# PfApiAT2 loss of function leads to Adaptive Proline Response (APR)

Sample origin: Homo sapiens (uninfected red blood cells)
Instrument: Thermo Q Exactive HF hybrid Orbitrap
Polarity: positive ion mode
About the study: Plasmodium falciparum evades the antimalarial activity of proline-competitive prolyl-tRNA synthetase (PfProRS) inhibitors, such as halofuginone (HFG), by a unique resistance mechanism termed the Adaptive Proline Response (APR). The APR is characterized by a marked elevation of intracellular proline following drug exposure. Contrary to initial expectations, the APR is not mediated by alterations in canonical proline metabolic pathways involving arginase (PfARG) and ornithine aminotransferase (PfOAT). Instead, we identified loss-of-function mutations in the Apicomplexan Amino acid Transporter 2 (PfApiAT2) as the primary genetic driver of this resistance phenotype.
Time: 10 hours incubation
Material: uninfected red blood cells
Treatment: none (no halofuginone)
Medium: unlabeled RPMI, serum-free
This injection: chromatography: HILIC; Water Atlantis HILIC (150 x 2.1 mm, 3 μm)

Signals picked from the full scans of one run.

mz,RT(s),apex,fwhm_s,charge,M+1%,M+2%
273.121,549,4.5e6,4,-,-,-
119.084,549,4.4e6,6,-,-,-
303.300,549,2.4e6,5,-,-,-
119.090,553,8.2e6,1,-,-,-
74.096,553,4.8e6,3,-,-,-
162.112,553,1.5e7,2,-,-,-
130.159,553,7.4e6,14,-,-,-
167.013,553,2.6e6,6,-,-,-
119.090,554,4.2e6,3,-,-,-
198.185,558,2.6e6,494,-,-,-
74.096,558,4.7e6,2,-,-,-
158.027,559,6.0e6,6,-,-,-
175.119,560,3.6e7,4,1,6,-
74.096,560,4.8e6,4,-,-,-
318.213,561,2.6e6,4,1,15,-
144.102,562,2.5e8,2,-,-,-
158.027,562,6.1e6,2,-,-,-
132.102,563,6.7e6,4,1,6,-
125.986,563,3.3e6,5,-,-,-
200.128,563,3.1e6,4,-,-,-
158.027,564,6.4e6,2,-,-,-
144.102,564,4.7e8,2,1,8,-
166.084,564,5.8e6,5,1,9,-
203.150,564,5.5e6,6,1,8,-
74.096,564,4.1e6,2,-,-,-
182.058,564,2.5e6,5,1,9,-
309.178,565,4.6e6,5,1,16,-
287.196,565,2.4e6,4,1,17,-
133.097,565,2.2e6,1,-,-,-
116.071,566,4.7e6,1,-,-,-
158.027,566,6.0e6,2,-,-,-
115.087,567,2.9e6,2,-,-,-
158.027,567,6.1e6,7,-,-,-
116.071,568,1.2e7,5,1,6,-
133.097,568,9.0e6,5,1,5,-
115.087,568,3.5e6,3,1,6,-
158.117,569,2.8e6,4,1,9,-
125.986,569,2.6e6,3,-,-,-
118.086,570,8.9e6,15,-,-,-
74.096,570,4.5e6,5,-,-,-
125.986,572,2.3e6,4,-,-,-
156.077,573,7.9e6,9,-,-,-
130.086,573,3.3e6,1,-,-,-
147.113,574,8.6e6,4,1,7,1
130.086,574,4.3e6,3,1,6,-
74.096,575,4.4e6,2,-,-,-
125.987,576,2.0e6,2,-,-,-
144.102,577,9.8e6,6,-,-,-
74.096,577,5.2e6,5,-,-,-
130.159,578,7.6e6,14,-,-,-
229.154,580,3.7e7,5,1,11,1
74.096,583,4.7e6,5,-,-,-
144.102,586,2.6e7,5,1,0,-
74.096,589,4.1e6,2,-,-,-
74.096,593,4.8e6,6,-,-,-
158.027,597,6.4e6,28,-,-,-
74.096,601,4.9e6,3,1,5,-
74.096,602,5.0e6,2,1,5,-
74.096,605,4.4e6,3,-,-,-
241.154,606,2.5e7,23,1,13,1
74.096,608,4.6e6,2,-,-,-
158.027,609,6.3e6,5,-,-,-
74.096,612,4.6e6,4,-,-,-
158.027,614,6.4e6,2,-,-,-
74.096,616,4.4e6,3,-,-,-
118.086,619,3.0e6,3,-,-,-
74.096,620,4.5e6,3,-,-,-
118.086,622,2.8e6,3,-,-,-
74.096,624,4.6e6,5,-,-,-
118.086,626,2.7e6,6,-,-,-
158.027,626,6.6e6,16,-,-,-
146.165,628,2.2e6,9,-,-,-
229.154,628,1.8e7,5,1,12,1
74.096,628,4.5e6,2,-,-,-
154.134,629,2.4e6,2,-,-,-
236.079,630,2.5e6,5,1,9,7
198.124,631,2.7e7,5,1,9,-
154.134,631,3.2e6,3,1,10,-
220.105,631,2.1e6,5,1,10,-
74.096,632,4.3e6,3,-,-,-
74.096,633,4.4e6,2,-,-,-
74.096,636,4.0e6,1,-,-,-
258.110,637,1.9e7,4,1,9,1
118.086,637,2.7e6,10,-,-,-
146.165,637,2.1e6,3,-,-,-
74.096,637,4.5e6,3,-,-,-
146.165,640,2.1e6,1,-,-,-
118.086,642,2.4e6,2,-,-,-
118.086,644,2.3e6,5,-,-,-
74.096,645,4.7e6,6,-,-,-
74.096,646,4.3e6,2,-,-,-
74.096,648,4.6e6,3,-,-,-
118.086,649,2.3e6,2,-,-,-
118.086,651,2.2e6,2,-,-,-
74.096,652,4.4e6,2,-,-,-
118.086,652,2.3e6,3,-,-,-
74.096,654,4.4e6,1,-,-,-
74.096,656,4.7e6,7,-,-,-
118.086,656,2.3e6,2,-,-,-
118.086,660,2.1e6,15,-,-,-
